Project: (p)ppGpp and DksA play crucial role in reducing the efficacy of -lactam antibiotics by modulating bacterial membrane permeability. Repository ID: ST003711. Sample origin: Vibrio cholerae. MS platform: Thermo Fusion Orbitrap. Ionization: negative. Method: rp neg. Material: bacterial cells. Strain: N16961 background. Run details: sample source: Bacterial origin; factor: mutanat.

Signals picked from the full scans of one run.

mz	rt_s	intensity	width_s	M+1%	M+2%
259.9339	510	3.2e4	227	-	-
268.9853	510	2.9e4	32	-	-
319.0026	510	2.6e4	71	-	-
272.9806	510	1.3e4	43	-	-
352.9881	510	1.2e4	57	-	-
304.9141	510	9.9e3	114	-	-
346.9974	510	9.3e3	37	-	-
254.9899	510	9.0e3	89	-	-
337.0132	510	8.3e3	32	-	-
142.9924	510	7.8e3	53	-	-
255.0263	511	1.9e4	53	-	-
360.2394	511	1.7e4	9	-	-
321.0184	511	1.6e4	50	-	-
349.0131	511	1.6e4	67	-	-
90.9926	511	1.4e4	98	-	-
186.9988	511	1.4e4	66	-	-
221.0043	511	1.3e4	59	-	-
281.0057	511	9.9e3	34	-	-
154.9924	511	8.9e3	35	-	-
214.9535	511	8.2e3	78	-	-
224.9992	511	8.0e3	71	-	-
239.0114	511	7.3e3	43	-	-
646.8569	511	5.4e3	12	-	-
304.9868	513	3.3e4	55	-	-
274.9962	513	2.5e4	34	-	-
379.9312	513	1.6e4	108	-	-
253.0106	513	1.4e4	52	-	-
354.0030	513	9.3e3	37	-	-
204.9246	513	7.6e3	117	-	-
427.0413	513	7.4e3	18	-	-
315.8777	513	6.2e3	110	-	-
306.9823	515	3.5e4	27	-	-
242.9862	515	3.4e4	30	-	-
307.0026	515	2.2e4	41	-	-
447.1300	515	2.0e4	9	-	-
531.8837	515	1.6e4	117	-	-
287.0325	515	1.3e4	69	-	-
371.9935	515	1.2e4	28	-	-
342.0080	515	1.1e4	30	-	-
385.8801	515	1.0e4	119	-	-
335.0338	515	9.5e3	41	-	-
301.0482	515	9.2e3	51	-	-
384.8624	515	8.7e3	83	-	-
154.9327	515	7.1e3	14	-	-
427.0045	515	7.1e3	14	-	-
300.9915	517	3.2e4	32	-	-
286.9762	517	2.4e4	25	-	-
333.0183	517	2.2e4	62	-	-
174.9987	517	2.0e4	12	-	-
175.9687	517	1.8e4	245	-	-
243.0062	517	1.7e4	18	-	-
365.0244	517	1.6e4	57	-	-
195.0050	517	1.3e4	27	-	-
345.0182	517	1.0e4	37	-	-
650.8686	517	1.0e4	73	-	-
185.9112	517	7.9e3	16	-	-
198.9226	517	6.9e3	76	-	-
271.0012	519	2.5e4	73	-	-
163.0400	519	2.0e4	9	-	-
543.2133	519	1.7e4	82	-	-
510.8815	519	1.7e4	78	-	-
405.0005	519	9.2e3	48	-	-
347.0338	519	8.5e3	34	-	-
393.9758	519	7.8e3	25	-	-
225.0156	519	7.4e3	39	-	-
357.9947	519	6.8e3	18	-	-
514.8935	520	2.8e4	130	-	-
236.9957	520	2.1e4	39	-	-
152.0352	520	2.0e4	11	-	-
278.9912	520	1.9e4	12	-	-
353.0245	520	1.7e4	62	-	-
91.0140	520	1.7e4	82	-	-
301.0120	520	1.5e4	73	-	-
233.0044	520	1.2e4	43	-	-
261.0166	520	1.2e4	43	-	-
411.8814	520	1.0e4	170	-	-
178.9489	520	9.2e3	261	-	-
440.8893	520	8.8e3	73	-	-
227.9668	520	7.1e3	16	-	-
288.9918	522	3.5e4	55	-	-
260.9967	522	2.7e4	37	-	-
257.0020	522	2.1e4	48	-	-
263.0122	522	1.8e4	14	-	-
297.0169	522	1.3e4	46	-	-
343.9789	522	9.7e3	11	-	-
219.0051	522	9.2e3	43	-	-
453.8676	522	8.2e3	92	-	-
277.0084	522	7.2e3	36	-	-
155.0097	522	6.8e3	136	-	-
369.0356	524	3.1e4	48	-	-
339.0088	524	2.9e4	48	-	-
269.0020	524	2.7e4	53	-	-
252.9907	524	2.4e4	60	-	-
215.9218	524	2.3e4	110	-	-
294.9987	524	2.3e4	16	-	-
255.9220	524	2.0e4	147	-	-
130.9835	524	1.7e4	318	-	-
311.9438	524	1.6e4	91	-	-
342.0026	524	1.2e4	20	-	-
90.9939	524	1.1e4	16	-	-
462.8788	524	9.5e3	89	-	-
317.9515	524	8.0e3	51	-	-
367.9067	524	7.9e3	80	-	-
393.0194	524	7.4e3	34	-	-
289.0080	526	3.3e4	57	-	-
383.0150	526	3.1e4	43	-	-
311.0133	526	3.0e4	28	-	-
218.9888	526	2.0e4	66	-	-
202.9937	526	1.6e4	59	-	-
113.9261	526	9.7e3	48	-	-
377.0245	526	8.8e3	27	-	-
198.9316	526	8.8e3	44	-	-
475.0223	526	7.5e3	18	-	-
327.9875	527	3.5e4	12	-	-
144.9917	527	3.4e4	103	-	-
292.9870	527	3.2e4	30	-	-
324.9931	527	2.7e4	52	-	-
463.8962	527	1.8e4	137	-	-
249.0157	527	9.9e3	41	-	-
386.0093	527	7.9e3	25	-	-
509.0080	527	6.9e3	11	-	-
354.9837	529	3.5e4	43	-	-
300.9024	529	1.6e4	107	-	-
235.0000	529	1.5e4	59	-	-
279.1274	529	1.4e4	14	-	-
313.0121	529	1.4e4	46	-	-
300.9685	529	1.2e4	9	-	-
282.9410	529	1.1e4	137	-	-
364.8780	529	8.9e3	48	-	-
393.8940	529	8.9e3	9	-	-
454.9973	529	7.1e3	27	-	-
323.9095	531	2.9e4	161	-	-
240.9288	531	2.1e4	135	-	-
331.0027	531	1.9e4	53	-	-
243.9563	531	1.7e4	149	-	-
317.0230	531	1.5e4	62	-	-
224.9793	531	1.3e4	12	-	-
599.8713	531	1.0e4	48	-	-
403.9996	531	9.2e3	23	-	-
498.9161	531	8.7e3	69	-	-
223.0970	533	2.8e4	11	-	-
319.0387	533	1.9e4	57	-	-
537.9006	533	1.9e4	110	-	-
463.0223	533	1.8e4	59	-	-
327.0056	533	1.8e4	46	-	-
160.9760	533	1.7e4	162	-	-
298.9964	533	1.4e4	64	-	-
285.0169	533	1.4e4	66	-	-
527.8718	533	1.4e4	71	-	-
436.8772	533	1.3e4	115	-	-
376.9038	533	1.1e4	85	-	-
477.0380	533	1.0e4	34	-	-
230.9891	533	8.4e3	20	-	-
444.8913	533	8.1e3	64	-	-
411.0462	533	7.8e3	18	-	-
504.9943	533	7.6e3	12	-	-
446.9061	535	3.3e4	147	-	-
469.9131	535	2.8e4	123	-	-
415.0212	535	2.7e4	52	-	-
367.0198	535	2.5e4	59	-	-
588.8980	535	2.1e4	85	-	-
397.0307	535	1.5e4	44	-	-
296.8905	535	1.5e4	84	-	-
504.8648	535	1.3e4	78	-	-
197.0031	535	1.2e4	21	-	-
396.9944	535	1.0e4	44	-	-
378.9839	535	8.9e3	23	-	-
322.9773	536	2.9e4	12	-	-
250.9950	536	2.7e4	62	-	-
94.9948	536	1.9e4	98	-	-
398.9900	536	1.9e4	48	-	-
229.0094	536	1.8e4	21	-	-
316.9869	536	1.8e4	55	-	-
269.0219	536	1.2e4	39	-	-
413.0256	536	1.2e4	59	-	-
396.8913	536	1.2e4	96	-	-
301.0076	536	1.2e4	48	-	-
605.8883	536	1.2e4	99	-	-
383.0513	536	1.2e4	30	-	-
545.2288	536	1.1e4	32	-	-
355.0036	536	1.1e4	9	-	-
424.0116	536	1.1e4	14	-	-
274.9924	538	3.1e4	32	-	-
343.0194	538	2.7e4	36	-	-
391.8970	538	2.1e4	98	-	-
254.9863	538	2.0e4	36	-	-
220.9843	538	1.8e4	36	-	-
270.9812	538	1.8e4	36	-	-
227.0113	538	1.8e4	28	-	-
321.0142	538	1.7e4	43	-	-
92.9278	538	1.5e4	92	-	-
389.0254	538	1.4e4	21	-	-
359.9930	538	1.3e4	11	-	-
271.0175	538	1.3e4	50	-	-
277.0114	538	1.2e4	36	-	-
313.8807	538	9.7e3	92	-	-
294.9536	540	3.4e4	142	-	-
344.9962	540	3.1e4	30	-	-
255.0062	540	2.0e4	50	-	-
170.9442	540	1.5e4	121	-	-
349.0293	540	1.4e4	52	-	-
351.0450	540	1.4e4	43	-	-
402.9850	540	1.1e4	55	-	-
551.0159	540	1.1e4	16	-	-
178.9937	540	1.0e4	7	-	-
284.9805	540	1.0e4	60	-	-
446.9915	540	9.6e3	12	-	-
289.0281	540	9.4e3	34	-	-
275.0123	540	9.3e3	27	-	-
287.0125	542	3.5e4	37	-	-
272.9968	542	3.2e4	52	-	-
303.0074	542	3.2e4	68	-	-
335.0136	542	3.1e4	68	-	-
283.0014	542	3.1e4	55	-	-
307.0185	542	2.5e4	34	-	-
286.9924	542	2.4e4	37	-	-
447.0273	542	2.3e4	52	-	-
348.9933	542	2.1e4	57	-	-
401.0418	542	2.0e4	53	-	-
318.9986	542	1.7e4	43	-	-
459.8844	542	1.5e4	87	-	-
375.9851	542	1.2e4	43	-	-
325.0287	542	1.1e4	20	-	-
228.9029	542	1.0e4	78	-	-
329.0232	542	9.5e3	46	-	-
236.9793	543	1.5e4	7	-	-
429.0368	543	1.4e4	46	-	-
519.0099	543	1.2e4	25	-	-
394.8910	545	2.3e4	240	-	-
267.0063	545	2.3e4	59	-	-
174.0019	545	2.1e4	128	-	-
299.0123	545	2.0e4	39	-	-
308.9164	545	1.9e4	100	-	-
293.0027	545	1.9e4	37	-	-
347.0136	545	1.8e4	59	-	-
368.8898	545	1.8e4	107	-	-
399.0096	545	1.8e4	9	-	-
360.9923	545	1.4e4	30	-	-
325.9065	545	1.3e4	91	-	-
148.9496	545	1.2e4	115	-	-
520.9104	547	3.0e4	117	-	-
312.9906	547	2.8e4	25	-	-
315.0075	547	2.7e4	59	-	-
319.0186	547	2.6e4	32	-	-
442.8941	547	2.6e4	80	-	-
371.0151	547	2.6e4	62	-	-
162.9823	547	2.5e4	64	-	-
404.9805	547	2.4e4	45	-	-
214.9937	547	2.4e4	14	-	-
342.9836	547	2.1e4	28	-	-
292.9826	547	1.7e4	23	-	-
385.0308	547	1.5e4	48	-	-
352.9123	547	1.2e4	52	-	-
416.9808	547	1.2e4	30	-	-
559.0409	547	1.2e4	28	-	-
327.0242	547	9.4e3	12	-	-
406.9955	549	3.4e4	53	-	-
389.0056	549	3.3e4	48	-	-
258.9812	549	3.3e4	30	-	-
379.0197	549	1.7e4	41	-	-
479.0335	549	1.7e4	48	-	-
339.0247	549	1.6e4	30	-	-
465.0541	549	1.5e4	39	-	-
578.8691	549	1.3e4	64	-	-
609.0377	549	1.1e4	16	-	-
328.9039	549	1.1e4	76	-	-
515.0145	551	3.3e4	61	-	-
436.9867	551	2.8e4	45	-	-
497.0241	551	2.6e4	59	-	-
339.0049	551	2.5e4	46	-	-
295.0018	551	2.0e4	37	-	-
313.0084	551	1.8e4	30	-	-
372.9744	551	1.7e4	21	-	-
381.0355	551	1.2e4	46	-	-
413.0418	551	1.2e4	37	-	-
365.0041	552	3.0e4	61	-	-
296.9778	552	2.7e4	14	-	-
445.0112	552	2.4e4	71	-	-
527.0345	552	1.3e4	46	-	-
463.1612	554	3.5e4	29	-	-
374.9067	554	3.2e4	96	-	-
178.9937	554	1.7e4	7	-	-
330.9823	554	1.7e4	41	-	-
159.9792	554	1.5e4	202	-	-
430.9284	554	1.4e4	69	-	-
360.9742	554	1.2e4	12	-	-
290.9874	556	3.1e4	52	-	-
483.0449	556	2.7e4	29	-	-
393.0162	556	2.6e4	46	-	-
463.0018	556	2.5e4	70	-	-
453.0175	556	2.5e4	53	-	-
345.0148	556	1.9e4	23	-	-
427.0211	556	1.8e4	43	-	-
366.9837	556	1.8e4	59	-	-
403.0211	556	1.8e4	55	-	-
411.0260	556	1.7e4	52	-	-
359.0130	556	1.7e4	39	-	-
459.0274	556	1.4e4	34	-	-
243.0061	556	1.3e4	7	-	-
375.0258	556	1.2e4	32	-	-
593.0070	556	1.1e4	9	-	-
157.0117	558	3.2e4	118	-	-
439.0012	558	3.0e4	61	-	-
529.0300	558	2.4e4	57	-	-
399.0260	558	2.2e4	57	-	-
431.0324	558	2.2e4	48	-	-
433.0481	558	2.1e4	39	-	-
561.0363	558	2.1e4	48	-	-
368.9992	558	2.0e4	12	-	-
349.0088	558	2.0e4	37	-	-
383.0146	558	1.9e4	21	-	-
435.0271	558	1.7e4	46	-	-
484.9880	558	1.2e4	48	-	-
415.0575	558	1.2e4	29	-	-
461.0429	558	1.1e4	32	-	-
317.0028	560	3.5e4	50	-	-
357.0153	560	3.0e4	34	-	-
503.0145	560	2.9e4	54	-	-
363.0055	560	2.7e4	29	-	-
429.0166	560	2.7e4	53	-	-
329.2335	560	2.4e4	7	-	-
461.0228	560	1.9e4	55	-	-
280.9857	560	1.6e4	12	-	-
454.9777	560	1.4e4	25	-	-
101.9336	560	1.3e4	80	-	-
377.0216	560	1.1e4	14	-	-
411.0068	561	3.5e4	43	-	-
449.0229	561	3.5e4	55	-	-
362.9411	561	3.5e4	132	-	-
377.0039	561	2.7e4	46	-	-
366.9994	561	2.3e4	48	-	-
443.0132	561	2.2e4	55	-	-
310.9932	561	2.2e4	29	-	-
401.0215	561	2.2e4	30	-	-
424.9862	561	2.1e4	53	-	-
515.0511	561	2.1e4	36	-	-
425.0230	561	1.9e4	41	-	-
457.0292	561	1.8e4	37	-	-
448.9863	561	1.8e4	73	-	-
511.0396	561	1.7e4	37	-	-
298.9761	561	1.7e4	9	-	-
463.0385	561	1.5e4	46	-	-
391.0201	561	1.5e4	29	-	-
799.4541	561	1.3e4	43	-	-
492.9931	561	1.2e4	14	-	-
497.0605	561	1.2e4	12	-	-
356.9955	563	3.4e4	34	-	-
397.0103	563	3.0e4	53	-	-
395.0136	563	1.8e4	73	-	-
369.0152	563	1.8e4	32	-	-
383.0309	563	1.3e4	14	-	-
362.9876	565	2.3e4	46	-	-
332.9790	565	2.0e4	9	-	-
330.9994	568	2.4e4	25	-	-
364.9850	568	2.3e4	20	-	-
336.9731	568	1.6e4	21	-	-
400.9855	570	2.7e4	55	-	-
480.3097	570	2.7e4	18	-	-
421.0111	570	2.4e4	66	-	-
613.0121	570	1.8e4	71	-	-
533.0050	572	3.3e4	62	-	-
380.9962	572	3.3e4	25	-	-
471.0080	572	3.0e4	53	-	-
579.0271	572	2.8e4	52	-	-
521.0049	572	2.8e4	61	-	-
394.9946	572	2.8e4	46	-	-
518.9896	572	2.7e4	55	-	-
481.0291	572	2.7e4	53	-	-
611.0333	572	2.2e4	48	-	-
467.0333	572	1.9e4	39	-	-
441.0163	572	1.5e4	30	-	-
421.0282	572	1.4e4	18	-	-
380.9793	572	1.3e4	12	-	-
493.0101	574	3.4e4	46	-	-
533.0417	574	3.3e4	41	-	-
497.0043	574	3.3e4	48	-	-
384.9902	574	2.7e4	45	-	-
461.0037	574	2.6e4	46	-	-
511.0199	574	2.6e4	48	-	-
387.0061	574	2.6e4	43	-	-
392.9804	574	2.5e4	30	-	-
597.0542	574	2.5e4	32	-	-
451.0186	574	2.4e4	29	-	-
409.0103	574	2.4e4	45	-	-
459.0073	574	2.3e4	46	-	-
438.9826	574	2.1e4	46	-	-
381.0153	574	2.1e4	37	-	-
480.9926	574	2.1e4	66	-	-
483.0262	574	1.6e4	45	-	-
495.0446	574	1.3e4	16	-	-
352.9840	576	3.5e4	43	-	-
597.0178	576	3.4e4	50	-	-
565.0478	576	3.0e4	43	-	-
427.0009	576	2.8e4	43	-	-
513.0353	576	2.7e4	48	-	-
543.0263	576	2.6e4	30	-	-
368.9792	576	2.5e4	45	-	-
439.0185	576	2.5e4	25	-	-
485.0240	576	2.5e4	52	-	-
647.0508	576	2.5e4	34	-	-
